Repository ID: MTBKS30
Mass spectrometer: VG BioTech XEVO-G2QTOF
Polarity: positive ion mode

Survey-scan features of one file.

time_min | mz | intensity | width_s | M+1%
8.50 | 102.034 | 1.9e2 | 2 | -
8.51 | 110.019 | 2.7e2 | 4 | -
8.51 | 140.997 | 2.0e2 | 3 | -
8.51 | 160.098 | 1.4e2 | 3 | -
8.54 | 148.062 | 2.1e2 | 3 | -
8.54 | 199.167 | 1.5e2 | 5 | -
8.54 | 213.148 | 4.1e2 | 6 | -
8.55 | 94.045 | 2.4e2 | 3 | -
8.55 | 279.233 | 4.2e2 | 3 | -
8.55 | 90.502 | 2.4e2 | 1 | -
8.55 | 130.052 | 2.4e2 | 2 | -
8.55 | 158.005 | 2.3e2 | 1 | -
8.55 | 147.929 | 2.1e2 | 6 | -
8.56 | 91.502 | 3.0e2 | 4 | -
8.56 | 85.078 | 1.4e2 | 2 | -
8.56 | 181.122 | 4.1e2 | 5 | -
8.56 | 279.238 | 3.4e2 | 1 | -
8.56 | 213.143 | 2.1e2 | 3 | -
8.57 | 227.200 | 2.8e2 | 2 | -
8.57 | 213.185 | 1.6e2 | 5 | -
8.57 | 158.961 | 3.5e2 | 12 | -
8.57 | 169.978 | 1.8e2 | 2 | -
8.57 | 148.059 | 1.6e2 | 2 | -
8.57 | 141.986 | 1.8e2 | 5 | -
8.58 | 186.982 | 4.0e2 | 8 | -
8.58 | 171.150 | 1.3e2 | 3 | -
8.59 | 353.270 | 2.5e2 | 4 | -
8.59 | 186.958 | 1.8e2 | 2 | -
8.59 | 354.270 | 1.3e2 | 1 | -
8.59 | 353.263 | 2.2e2 | 3 | -
8.59 | 91.507 | 1.9e2 | 6 | -
8.59 | 190.960 | 1.7e2 | 2 | -
8.60 | 518.317 | 2.1e2 | 1 | -
8.60 | 112.515 | 1.9e2 | 2 | -
8.60 | 367.156 | 1.5e2 | 3 | -
8.61 | 156.991 | 2.2e2 | 4 | -
8.61 | 148.060 | 2.0e2 | 7 | -
8.61 | 140.995 | 1.5e2 | 1 | -
8.61 | 223.989 | 2.5e2 | 4 | -
8.61 | 141.981 | 2.2e2 | 2 | -
8.61 | 188.958 | 2.0e2 | 10 | -
8.61 | 279.233 | 2.6e2 | 4 | -
8.61 | 110.021 | 2.1e2 | 1 | -
8.61 | 213.185 | 2.0e2 | 2 | -
8.62 | 85.078 | 1.5e2 | 2 | -
8.62 | 113.017 | 3.0e2 | 4 | -
8.62 | 335.197 | 1.5e2 | 5 | -
8.63 | 149.928 | 1.7e2 | 3 | -
8.63 | 353.266 | 2.5e2 | 1 | -
8.64 | 163.040 | 2.6e2 | 2 | -
8.64 | 293.212 | 2.3e2 | 2 | -
8.64 | 149.933 | 1.6e2 | 2 | -
8.64 | 297.233 | 1.3e2 | 2 | -
8.65 | 182.960 | 2.0e2 | 3 | -
8.65 | 281.245 | 2.8e2 | 4 | -
8.65 | 94.045 | 1.3e2 | 3 | -
8.65 | 140.999 | 1.7e2 | 2 | -
8.66 | 160.982 | 1.8e2 | 2 | -
8.66 | 102.034 | 1.4e2 | 3 | -
8.67 | 131.536 | 2.4e2 | 2 | -
8.67 | 227.203 | 1.8e2 | 1 | -
8.67 | 130.006 | 1.8e2 | 5 | -
8.67 | 188.961 | 1.5e2 | 2 | -
8.67 | 153.129 | 1.4e2 | 5 | -
8.67 | 157.999 | 2.2e2 | 3 | -
8.67 | 113.020 | 1.3e2 | 2 | -
8.68 | 476.280 | 2.8e2 | 2 | -
8.68 | 158.002 | 2.4e2 | 11 | -
8.68 | 147.930 | 2.3e2 | 3 | -
8.68 | 190.954 | 2.2e2 | 2 | -
8.68 | 293.212 | 1.3e2 | 3 | -
8.71 | 112.517 | 3.9e2 | 6 | -
8.71 | 110.020 | 2.6e2 | 3 | -
8.71 | 188.955 | 1.4e2 | 4 | -
8.71 | 342.298 | 1.3e2 | 2 | -
8.72 | 241.215 | 1.3e2 | 1 | -
8.72 | 112.520 | 3.3e2 | 6 | -
8.73 | 281.256 | 1.5e2 | 3 | -
8.73 | 101.071 | 1.4e2 | 2 | -
8.73 | 213.183 | 1.4e2 | 5 | -
8.73 | 154.967 | 1.3e2 | 2 | -
8.74 | 165.981 | 1.4e2 | 6 | -
8.74 | 131.532 | 2.1e2 | 6 | -
8.75 | 158.964 | 2.9e2 | 2 | -
8.75 | 227.196 | 1.6e2 | 2 | -
8.75 | 519.320 | 1.5e2 | 2 | -
8.76 | 186.985 | 2.5e2 | 3 | -
8.76 | 148.063 | 1.6e2 | 2 | -
8.77 | 90.501 | 1.8e2 | 2 | -
8.77 | 281.241 | 1.6e2 | 2 | -
8.77 | 518.332 | 2.1e2 | 2 | -
8.77 | 182.960 | 1.4e2 | 4 | -
8.77 | 335.199 | 1.4e2 | 3 | -
8.77 | 153.128 | 1.3e2 | 2 | -
8.77 | 297.239 | 1.8e2 | 2 | -
8.77 | 140.996 | 1.6e2 | 3 | -
8.78 | 94.045 | 1.3e2 | 5 | -
8.78 | 188.957 | 2.4e2 | 3 | -
8.79 | 130.048 | 2.3e2 | 3 | -
8.79 | 156.990 | 2.2e2 | 2 | -
8.79 | 281.247 | 1.4e2 | 1 | -
8.79 | 190.960 | 2.2e2 | 3 | -
8.79 | 227.202 | 2.0e2 | 1 | -
8.79 | 223.983 | 1.6e2 | 3 | -
8.81 | 91.504 | 2.4e2 | 2 | -
8.81 | 293.211 | 1.6e2 | 1 | -
8.81 | 114.016 | 1.5e2 | 3 | -
8.81 | 102.129 | 1.3e2 | 3 | -
8.81 | 163.037 | 2.2e2 | 6 | -
8.81 | 112.518 | 1.7e2 | 2 | -
8.81 | 500.342 | 1.5e2 | 1 | -
8.82 | 281.247 | 2.2e2 | 5 | -
8.82 | 147.075 | 1.6e2 | 2 | -
8.82 | 186.957 | 1.4e2 | 3 | -
8.83 | 112.520 | 3.5e2 | 2 | -
8.83 | 353.206 | 2.2e2 | 2 | -
8.83 | 130.051 | 2.6e2 | 5 | -
8.83 | 147.932 | 1.9e2 | 5 | -
8.84 | 186.981 | 2.5e2 | 7 | -
8.84 | 158.001 | 1.4e2 | 5 | -
8.84 | 223.991 | 2.1e2 | 2 | -
8.84 | 109.521 | 1.5e2 | 2 | -
8.84 | 437.270 | 1.3e2 | 1 | -
8.85 | 297.242 | 3.2e2 | 5 | -
8.85 | 102.032 | 1.4e2 | 4 | -
8.85 | 130.049 | 2.2e2 | 2 | -
8.88 | 112.518 | 3.8e2 | 5 | -
8.88 | 295.225 | 2.2e2 | 4 | -
8.88 | 188.960 | 1.8e2 | 7 | -
8.88 | 94.045 | 1.6e2 | 2 | -
8.88 | 106.085 | 1.4e2 | 2 | -
8.89 | 158.003 | 1.9e2 | 5 | -
8.89 | 91.503 | 2.7e2 | 6 | -
8.89 | 141.983 | 2.7e2 | 5 | -
8.89 | 110.020 | 2.3e2 | 3 | -
8.89 | 156.990 | 2.5e2 | 1 | -
8.89 | 169.980 | 1.3e2 | 4 | -
8.90 | 158.961 | 3.9e2 | 1 | -
8.90 | 147.927 | 1.4e2 | 2 | -
8.90 | 335.196 | 1.4e2 | 3 | -
8.91 | 281.253 | 2.0e2 | 3 | -
8.91 | 160.981 | 1.3e2 | 3 | -
8.91 | 188.956 | 1.5e2 | 3 | -
8.91 | 147.931 | 2.7e2 | 2 | -
8.91 | 281.243 | 1.8e2 | 2 | -
8.92 | 223.986 | 1.8e2 | 2 | -
8.92 | 140.993 | 1.7e2 | 5 | -
8.92 | 295.229 | 2.4e2 | 2 | -
8.93 | 190.957 | 1.9e2 | 7 | -
8.93 | 130.008 | 1.3e2 | 2 | -
8.93 | 223.992 | 2.3e2 | 3 | -
8.93 | 281.247 | 1.7e2 | 4 | -
8.93 | 149.932 | 1.6e2 | 2 | -
8.93 | 153.130 | 1.3e2 | 2 | -
8.93 | 213.185 | 1.3e2 | 1 | -
8.93 | 158.988 | 1.3e2 | 4 | -
8.94 | 113.016 | 3.8e2 | 5 | -
8.94 | 131.532 | 3.2e2 | 3 | -
8.94 | 110.016 | 1.6e2 | 3 | -
8.94 | 335.208 | 1.5e2 | 2 | -
8.94 | 279.235 | 2.0e2 | 3 | -
8.95 | 195.995 | 1.9e2 | 2 | -
8.95 | 277.217 | 4.3e2 | 2 | -
8.95 | 165.984 | 1.9e2 | 3 | -
8.97 | 186.982 | 4.2e2 | 2 | -
8.97 | 277.212 | 2.5e2 | 3 | -
8.97 | 130.047 | 1.3e2 | 4 | -
8.97 | 110.021 | 1.8e2 | 1 | -
8.97 | 91.504 | 1.8e2 | 1 | -
8.97 | 282.251 | 1.3e2 | 2 | -
8.97 | 130.051 | 1.5e2 | 1 | -
8.98 | 112.519 | 2.9e2 | 8 | -
8.98 | 182.960 | 1.7e2 | 1 | -
8.98 | 195.993 | 1.3e2 | 2 | -
8.99 | 186.980 | 2.7e2 | 1 | -
8.99 | 149.932 | 1.5e2 | 3 | -
8.99 | 99.512 | 1.6e2 | 3 | -
9.00 | 297.242 | 2.8e2 | 1 | -
9.00 | 277.219 | 1.9e2 | 2 | -
9.00 | 140.995 | 2.0e2 | 8 | -
9.00 | 130.052 | 1.8e2 | 1 | -
9.00 | 156.991 | 2.7e2 | 2 | -
9.01 | 163.040 | 2.2e2 | 6 | -
9.01 | 141.983 | 1.9e2 | 9 | -
9.01 | 284.914 | 1.4e2 | 2 | -
9.02 | 297.247 | 2.1e2 | 1 | -
9.02 | 190.959 | 2.1e2 | 3 | -
9.02 | 199.169 | 1.3e2 | 4 | -
9.02 | 227.198 | 1.5e2 | 7 | -
9.02 | 213.185 | 2.2e2 | 3 | -
9.02 | 143.957 | 1.3e2 | 6 | -
9.06 | 279.231 | 3.7e2 | 6 | -
9.06 | 147.930 | 2.1e2 | 6 | -
9.07 | 353.207 | 1.5e2 | 2 | -
9.07 | 114.017 | 1.4e2 | 3 | -
9.07 | 91.505 | 2.1e2 | 5 | -
9.07 | 297.239 | 1.8e2 | 6 | -
9.07 | 188.959 | 1.6e2 | 2 | -
9.08 | 479.285 | 2.3e2 | 2 | -
9.08 | 297.244 | 1.6e2 | 6 | -
9.09 | 140.991 | 1.7e2 | 3 | -
9.09 | 147.079 | 1.5e2 | 2 | -
9.09 | 284.330 | 4.0e2 | 3 | -
9.09 | 158.962 | 2.2e2 | 7 | -
9.10 | 130.051 | 3.1e2 | 6 | -
9.10 | 148.058 | 1.9e2 | 1 | -
9.11 | 353.209 | 1.5e2 | 5 | -
9.11 | 195.994 | 1.3e2 | 3 | -
9.14 | 452.240 | 2.7e2 | 4 | -
9.14 | 163.037 | 2.1e2 | 5 | -
9.14 | 255.231 | 1.8e2 | 10 | -
9.14 | 158.005 | 1.9e2 | 4 | -
9.15 | 522.338 | 2.5e2 | 4 | -
9.15 | 223.990 | 2.3e2 | 4 | -
9.15 | 112.522 | 1.8e2 | 2 | -
9.16 | 131.533 | 2.4e2 | 10 | -
9.16 | 188.963 | 2.1e2 | 3 | -
9.17 | 223.986 | 1.6e2 | 4 | -
9.18 | 284.333 | 2.4e2 | 3 | -
9.18 | 190.959 | 1.5e2 | 6 | -
9.18 | 286.121 | 1.3e2 | 3 | -
9.21 | 188.956 | 1.9e2 | 7 | -
9.21 | 279.233 | 1.9e2 | 4 | 31
9.21 | 94.044 | 1.7e2 | 5 | -
9.21 | 284.909 | 1.4e2 | 3 | -
9.21 | 169.980 | 1.3e2 | 3 | -
9.21 | 286.910 | 1.3e2 | 4 | -
9.21 | 131.533 | 1.7e2 | 1 | -
9.22 | 261.220 | 3.1e2 | 4 | -
9.22 | 182.962 | 2.2e2 | 4 | -
9.22 | 171.148 | 1.5e2 | 3 | -
9.23 | 195.997 | 1.3e2 | 2 | -
9.23 | 149.928 | 1.5e2 | 4 | -
9.23 | 174.957 | 1.3e2 | 2 | -
9.23 | 227.199 | 1.6e2 | 5 | -
9.24 | 186.984 | 3.0e2 | 2 | -
9.24 | 147.932 | 2.0e2 | 1 | -
9.24 | 153.129 | 1.4e2 | 3 | -
9.24 | 113.014 | 2.6e2 | 5 | -
9.24 | 188.956 | 2.3e2 | 2 | -
9.24 | 156.989 | 2.1e2 | 5 | -
9.24 | 102.034 | 1.5e2 | 2 | -
9.24 | 241.218 | 1.4e2 | 6 | -
9.25 | 131.533 | 2.4e2 | 4 | -
9.25 | 223.990 | 1.8e2 | 4 | -
9.25 | 147.928 | 2.8e2 | 1 | -
9.26 | 114.017 | 1.4e2 | 2 | -
9.26 | 163.038 | 2.7e2 | 4 | -
9.26 | 85.076 | 1.6e2 | 2 | -
9.26 | 160.984 | 1.5e2 | 4 | -
9.27 | 281.248 | 2.6e2 | 10 | -
9.27 | 185.984 | 1.4e2 | 2 | -
9.27 | 190.956 | 2.1e2 | 10 | -
9.27 | 158.002 | 1.8e2 | 3 | -
9.27 | 251.137 | 1.4e2 | 4 | -
9.27 | 147.080 | 1.3e2 | 2 | -
9.27 | 148.057 | 1.3e2 | 1 | -
9.28 | 90.503 | 3.0e2 | 3 | -
9.28 | 91.502 | 1.6e2 | 4 | -
9.28 | 479.290 | 3.7e2 | 5 | -
9.30 | 148.063 | 1.9e2 | 2 | -
9.32 | 163.041 | 2.9e2 | 5 | -
9.33 | 1103.042 | 1.8e2 | 4 | 48
9.33 | 284.917 | 1.4e2 | 4 | -
9.34 | 141.981 | 1.5e2 | 5 | -
9.34 | 478.286 | 3.4e2 | 3 | -
9.34 | 188.958 | 1.7e2 | 3 | -
9.34 | 1102.562 | 1.3e2 | 3 | -
9.38 | 311.256 | 3.8e2 | 4 | -
9.38 | 326.381 | 3.2e2 | 4 | 35
9.38 | 85.076 | 1.4e2 | 5 | -
9.38 | 149.931 | 2.0e2 | 9 | -
9.40 | 267.177 | 1.4e2 | 2 | -
9.40 | 326.374 | 2.5e2 | 2 | -
9.40 | 143.957 | 1.5e2 | 7 | -
9.41 | 141.983 | 2.6e2 | 9 | -
9.41 | 277.215 | 1.6e2 | 2 | -
9.41 | 190.961 | 1.5e2 | 2 | -
9.41 | 255.235 | 1.4e2 | 2 | -
9.42 | 148.062 | 1.5e2 | 1 | -
9.42 | 188.954 | 1.4e2 | 3 | -
9.42 | 311.257 | 2.6e2 | 2 | -
9.42 | 188.960 | 1.5e2 | 2 | -
9.42 | 101.071 | 1.3e2 | 5 | -
9.43 | 131.531 | 2.3e2 | 1 | -
9.43 | 151.034 | 1.8e2 | 1 | -
9.43 | 290.610 | 1.3e2 | 6 | -
9.43 | 91.505 | 3.7e2 | 2 | -
9.43 | 148.059 | 1.9e2 | 3 | -
9.43 | 149.930 | 1.7e2 | 3 | -
9.43 | 130.009 | 1.4e2 | 4 | -
9.44 | 284.912 | 2.7e2 | 2 | -
9.44 | 140.994 | 2.2e2 | 6 | -
9.44 | 132.531 | 1.5e2 | 4 | -
9.45 | 255.232 | 3.3e2 | 2 | -
9.45 | 147.930 | 1.8e2 | 4 | -
9.46 | 182.959 | 1.7e2 | 3 | -
9.46 | 223.990 | 1.9e2 | 7 | -
9.47 | 130.052 | 2.8e2 | 1 | -
9.47 | 156.993 | 2.9e2 | 1 | -
9.47 | 143.958 | 1.6e2 | 1 | -
9.47 | 102.125 | 1.8e2 | 2 | -
9.47 | 99.513 | 1.4e2 | 2 | -
9.47 | 251.138 | 1.3e2 | 2 | -
9.48 | 111.525 | 2.7e2 | 6 | -
9.48 | 112.520 | 2.3e2 | 2 | -
9.48 | 235.168 | 1.5e2 | 2 | -
9.49 | 311.260 | 3.4e2 | 2 | -
9.49 | 297.240 | 1.3e2 | 2 | -
9.49 | 190.957 | 2.5e2 | 3 | -
9.49 | 149.931 | 1.7e2 | 7 | -
9.49 | 195.991 | 1.7e2 | 1 | -
9.49 | 110.023 | 1.4e2 | 2 | -
9.50 | 147.931 | 2.2e2 | 1 | -
9.50 | 283.260 | 1.3e2 | 1 | -
9.50 | 158.960 | 2.8e2 | 9 | -
9.50 | 141.000 | 1.3e2 | 4 | -
9.51 | 113.016 | 4.3e2 | 4 | -
9.51 | 281.247 | 1.8e2 | 8 | -
9.51 | 156.990 | 1.8e2 | 5 | -
9.52 | 141.982 | 2.3e2 | 3 | -
9.54 | 186.978 | 4.1e2 | 7 | -
9.54 | 85.075 | 1.5e2 | 6 | -
9.55 | 110.020 | 1.7e2 | 4 | -
9.55 | 284.907 | 1.5e2 | 2 | -
9.55 | 106.086 | 1.4e2 | 9 | -
9.55 | 188.957 | 2.5e2 | 8 | -
9.55 | 311.259 | 2.2e2 | 3 | -
9.56 | 131.536 | 1.3e2 | 1 | -
9.56 | 370.406 | 1.6e2 | 1 | -
9.57 | 99.514 | 1.5e2 | 4 | -
9.57 | 279.230 | 3.6e2 | 7 | -
9.57 | 112.518 | 3.9e2 | 4 | -
9.57 | 91.503 | 2.8e2 | 9 | -
9.58 | 255.232 | 3.5e2 | 3 | -
9.58 | 186.982 | 3.7e2 | 6 | 14
9.59 | 160.978 | 1.9e2 | 1 | -
9.59 | 148.061 | 2.0e2 | 3 | -
9.60 | 130.049 | 2.6e2 | 3 | -
9.60 | 283.265 | 2.0e2 | 1 | -
9.60 | 311.256 | 2.3e2 | 1 | -
9.61 | 223.987 | 2.6e2 | 2 | -
9.61 | 153.125 | 1.7e2 | 4 | -
9.61 | 281.253 | 1.7e2 | 2 | -
9.61 | 94.046 | 1.5e2 | 1 | -
9.61 | 115.962 | 1.3e2 | 4 | -
9.61 | 496.337 | 2.9e2 | 2 | -
9.61 | 158.957 | 1.4e2 | 3 | -
9.62 | 163.040 | 2.7e2 | 3 | -
9.62 | 182.961 | 2.0e2 | 4 | -
9.63 | 147.934 | 2.5e2 | 3 | -
9.63 | 311.261 | 1.8e2 | 1 | -
9.63 | 279.232 | 2.7e2 | 2 | -
9.63 | 130.006 | 1.8e2 | 1 | -
9.63 | 355.419 | 1.4e2 | 2 | -
9.63 | 186.980 | 3.9e2 | 5 | -
9.63 | 496.344 | 2.1e2 | 2 | -
9.64 | 283.265 | 1.3e2 | 2 | -
9.64 | 140.994 | 2.4e2 | 5 | -
9.65 | 255.228 | 2.8e2 | 3 | -
9.65 | 131.533 | 2.6e2 | 3 | -
9.65 | 149.932 | 1.6e2 | 3 | -
9.65 | 182.958 | 1.3e2 | 2 | -
9.65 | 223.991 | 2.2e2 | 5 | -
9.65 | 281.241 | 1.6e2 | 2 | -
9.65 | 171.149 | 1.5e2 | 6 | -
9.66 | 188.958 | 1.3e2 | 2 | -
9.67 | 158.961 | 2.4e2 | 2 | -
9.67 | 106.086 | 1.6e2 | 2 | -
9.67 | 156.991 | 1.6e2 | 3 | -
9.67 | 99.513 | 2.0e2 | 1 | -
9.67 | 153.129 | 1.9e2 | 1 | -
9.68 | 147.931 | 2.0e2 | 4 | -
9.68 | 286.907 | 1.3e2 | 4 | -
9.69 | 281.246 | 1.9e2 | 4 | -
9.69 | 311.251 | 1.3e2 | 3 | -
9.69 | 109.523 | 1.3e2 | 5 | -
9.69 | 131.536 | 1.4e2 | 3 | -
9.71 | 94.044 | 1.8e2 | 5 | -
9.71 | 143.955 | 1.4e2 | 3 | -
9.72 | 331.284 | 1.7e2 | 1 | -
9.72 | 160.985 | 1.3e2 | 5 | -
9.73 | 279.232 | 2.0e2 | 1 | -
9.73 | 311.258 | 1.5e2 | 3 | -
9.73 | 90.511 | 2.3e2 | 2 | -
9.73 | 182.962 | 2.1e2 | 2 | -
9.73 | 148.059 | 1.7e2 | 7 | -
9.73 | 186.987 | 1.4e2 | 2 | -
9.75 | 156.990 | 3.0e2 | 4 | -
9.75 | 163.040 | 2.4e2 | 4 | -
9.75 | 113.016 | 3.9e2 | 6 | -
9.75 | 284.912 | 2.3e2 | 1 | -
9.75 | 256.917 | 1.4e2 | 2 | -
9.76 | 130.047 | 2.1e2 | 3 | -
9.76 | 255.199 | 1.6e2 | 1 | -
9.76 | 149.931 | 1.9e2 | 2 | -
9.77 | 141.984 | 2.8e2 | 1 | -
9.77 | 223.986 | 2.3e2 | 4 | -
9.77 | 101.070 | 1.9e2 | 2 | -
9.77 | 281.241 | 1.6e2 | 2 | -
